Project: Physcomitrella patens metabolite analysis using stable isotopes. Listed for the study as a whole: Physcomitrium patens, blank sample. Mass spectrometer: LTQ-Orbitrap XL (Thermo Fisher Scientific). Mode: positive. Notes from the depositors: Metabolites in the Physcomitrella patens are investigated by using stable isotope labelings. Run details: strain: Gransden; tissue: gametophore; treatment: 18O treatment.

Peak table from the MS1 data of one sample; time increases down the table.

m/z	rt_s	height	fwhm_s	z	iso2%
1129.349	2522	7.4e4	88	3	-
583.415	2522	3.1e4	16	1	83
1128.346	2522	3.1e4	96	-	-
736.544	2522	1.7e4	251	-	-
1129.015	2524	7.9e4	99	1	-
935.640	2524	3.2e4	259	-	-
540.426	2527	5.6e4	13	1	-
315.093	2530	1.5e5	19	1	12
298.082	2530	6.7e4	19	1	8
224.063	2530	5.0e4	19	-	-
299.079	2530	4.2e4	19	1	-
485.767	2535	2.7e4	161	-	-
605.142	2538	2.9e4	11	-	-
341.251	2541	1.5e5	401	-	-
671.340	2541	2.8e4	36	1	-
546.356	2541	2.2e4	17	1	-
213.149	2549	3.5e4	14	-	-
342.254	2549	3.1e4	374	-	-
381.243	2549	1.7e4	123	-	-
496.340	2557	6.4e4	17	1	-
574.491	2568	2.1e4	336	-	-
280.263	2571	3.3e4	14	-	-
281.248	2571	2.1e4	476	-	-
480.309	2580	3.8e4	14	1	-
808.570	2582	8.5e4	41	1	87
812.578	2582	4.3e4	44	1	11
693.388	2582	4.1e4	58	1	-
728.425	2585	5.1e4	61	1	-
312.363	2588	4.1e4	16	1	-
748.476	2591	5.0e4	28	1	39
523.327	2593	6.3e4	14	1	-
558.364	2593	6.3e4	14	1	-
287.237	2593	2.6e4	14	-	-
379.284	2593	1.8e4	14	-	-
886.516	2596	8.9e4	11	1	18
689.426	2596	7.3e4	11	1	-
527.373	2596	5.9e4	14	1	-
851.479	2596	3.7e4	14	1	21
485.287	2596	3.3e4	39	1	-
869.489	2596	1.8e4	14	1	-
713.426	2599	3.5e4	14	1	-
499.327	2602	6.6e4	14	1	-
534.364	2602	6.1e4	14	1	-
355.284	2602	2.1e4	14	-	-
517.337	2602	1.7e4	11	-	-
279.159	2604	1.7e4	19	-	-
886.516	2615	3.3e4	16	1	-
851.479	2615	1.7e4	16	-	-
689.426	2618	2.7e4	16	1	-
527.373	2618	2.5e4	16	-	-
519.139	2618	2.0e4	318	-	-
558.364	2624	5.8e4	14	1	-
379.284	2624	3.1e4	14	1	-
541.337	2624	2.6e4	14	1	-
468.441	2632	7.9e4	14	1	-
102.092	2635	1.3e5	25	-	-
698.484	2635	1.7e4	416	1	-
280.264	2640	1.0e5	22	1	-
690.471	2640	3.3e4	66	-	-
941.620	2643	3.7e4	124	-	-
829.583	2643	2.5e4	220	-	-
534.364	2643	2.2e4	14	-	-
884.501	2645	4.9e4	14	1	22
522.356	2648	1.1e5	22	1	4
867.475	2648	4.6e4	14	1	-
200.201	2648	2.2e4	14	-	-
849.464	2648	1.9e4	14	-	-
599.504	2654	1.9e4	195	-	-
618.518	2657	3.5e4	121	-	-
685.481	2659	3.0e4	418	-	-
779.567	2662	6.5e4	116	1	-
959.571	2662	2.5e4	64	-	-
958.647	2665	1.3e5	127	1	20
937.589	2665	1.0e5	66	1	19
796.542	2665	2.3e4	14	1	-
595.472	2665	1.9e4	58	-	-
617.514	2668	9.2e4	118	-	-
884.500	2668	4.5e4	14	1	-
867.474	2668	3.5e4	14	1	-
842.511	2668	2.5e4	14	1	33
825.485	2668	2.4e4	14	1	35
942.624	2668	2.1e4	107	1	-
849.463	2668	2.1e4	14	1	-
775.536	2670	1.6e5	61	1	13
102.092	2673	1.3e5	17	-	-
956.622	2673	6.6e4	61	1	-
610.372	2673	6.2e4	17	1	9
345.282	2673	4.2e4	669	-	-
757.525	2673	2.7e4	55	1	15
752.516	2676	3.7e4	14	1	-
636.424	2681	5.2e4	36	1	9
102.092	2684	1.1e5	17	-	-
391.263	2684	2.6e4	11	-	-
373.253	2684	1.8e4	11	1	-
708.490	2690	4.6e4	17	1	-
327.078	2693	3.0e4	17	1	-
568.457	2695	9.8e4	11	1	-
658.416	2698	3.1e4	19	1	-
711.496	2698	3.0e4	420	-	-
833.518	2701	6.8e4	285	-	-
664.463	2701	6.1e4	16	1	-
354.319	2701	5.3e4	336	1	-
329.287	2704	4.5e4	456	-	-
328.275	2704	4.1e4	565	-	-
667.530	2704	3.5e4	211	1	-
297.242	2704	2.2e4	569	1	57
102.092	2706	1.5e5	22	-	-
683.465	2706	5.7e4	354	-	-
671.465	2706	4.3e4	432	1	-
267.172	2706	3.9e4	14	-	-
522.356	2706	3.8e4	27	1	-
847.613	2706	3.2e4	214	-	-
620.437	2714	8.0e4	14	1	-
846.609	2714	6.7e4	197	-	-
850.544	2714	3.4e4	277	1	-
912.532	2714	3.1e4	14	1	-
786.507	2714	2.0e4	69	-	-
662.439	2714	1.8e4	63	1	-
279.126	2717	7.7e4	286	-	-
296.259	2717	6.3e4	27	1	-
715.442	2717	2.4e4	14	1	-
553.389	2717	1.7e4	14	1	-
852.539	2723	8.7e4	46	1	15
834.521	2723	2.9e4	333	-	-
684.468	2723	2.4e4	324	-	-
273.258	2725	1.2e5	41	1	-
576.411	2725	6.7e4	14	1	6
697.481	2725	3.6e4	418	-	-
709.392	2725	2.6e4	55	1	-
327.301	2731	2.2e4	30	-	-
874.516	2731	2.1e4	19	1	-
532.385	2736	5.4e4	14	1	-
810.492	2736	3.1e4	27	1	32
888.532	2739	1.0e5	16	1	19
691.442	2739	8.9e4	14	1	10
529.389	2739	6.3e4	16	1	-
853.495	2739	4.3e4	16	1	26
871.505	2739	2.3e4	14	1	-
912.532	2739	2.2e4	16	-	-
715.442	2739	2.0e4	16	-	-
461.330	2742	2.0e4	348	-	-
804.539	2742	1.7e4	33	1	74
316.285	2745	5.7e4	16	1	-
729.421	2745	4.4e4	14	1	-
643.588	2745	3.9e4	295	-	-
1095.826	2745	1.8e4	78	-	-
655.382	2745	1.8e4	54	1	-
336.262	2747	2.1e4	136	-	-
488.359	2750	4.0e4	14	1	-
235.169	2755	2.5e4	16	-	-
783.541	2758	7.0e4	124	1	-
745.416	2758	2.9e4	14	1	-
444.332	2758	2.4e4	14	1	-
335.258	2761	1.0e5	153	-	-
788.508	2764	6.3e4	38	1	10
641.505	2764	4.7e4	108	1	-
910.517	2764	2.3e4	30	1	24
893.490	2764	2.0e4	13	1	-
705.421	2766	3.8e4	13	1	-
601.426	2769	6.0e4	87	1	15
567.420	2769	4.5e4	87	-	-
541.404	2769	3.2e4	54	1	-
583.415	2769	2.6e4	76	1	-
656.401	2769	2.4e4	22	1	-
702.507	2769	2.2e4	438	1	-
728.523	2769	1.9e4	441	-	-
435.347	2769	1.9e4	92	-	-
688.491	2769	1.8e4	430	1	-
556.421	2769	1.8e4	35	1	-
714.507	2769	1.8e4	375	-	-
729.421	2772	4.7e4	14	1	-
764.458	2772	3.2e4	14	1	-
585.431	2772	2.2e4	86	-	-
658.417	2780	2.2e4	22	1	-
721.416	2783	2.6e4	14	1	-
621.488	2785	2.6e4	116	1	-
780.454	2785	2.6e4	14	1	-
745.416	2785	2.0e4	14	1	-
886.517	2788	1.0e5	14	1	17
869.490	2788	6.9e4	14	1	19
851.479	2788	2.6e4	14	1	-
707.437	2788	2.5e4	14	1	-
337.274	2791	2.7e4	133	1	-
297.083	2802	6.9e4	19	-	-
390.111	2802	5.1e4	19	-	-
223.064	2802	3.3e4	24	-	-
536.265	2812	2.9e4	13	1	-
808.559	2812	2.0e4	42	1	-
522.249	2812	1.9e4	13	-	-
340.349	2820	3.9e4	52	-	-
506.340	2820	2.3e4	42	1	-
806.555	2820	2.2e4	45	-	-
576.382	2820	1.8e4	42	1	-
259.191	2820	1.8e4	10	-	-
738.516	2820	1.7e4	28	1	-
475.298	2822	4.4e4	55	1	-
338.350	2822	1.8e4	21	-	-
492.324	2822	1.8e4	47	1	-
338.335	2825	2.0e4	26	-	-
825.552	2830	6.7e4	39	1	18
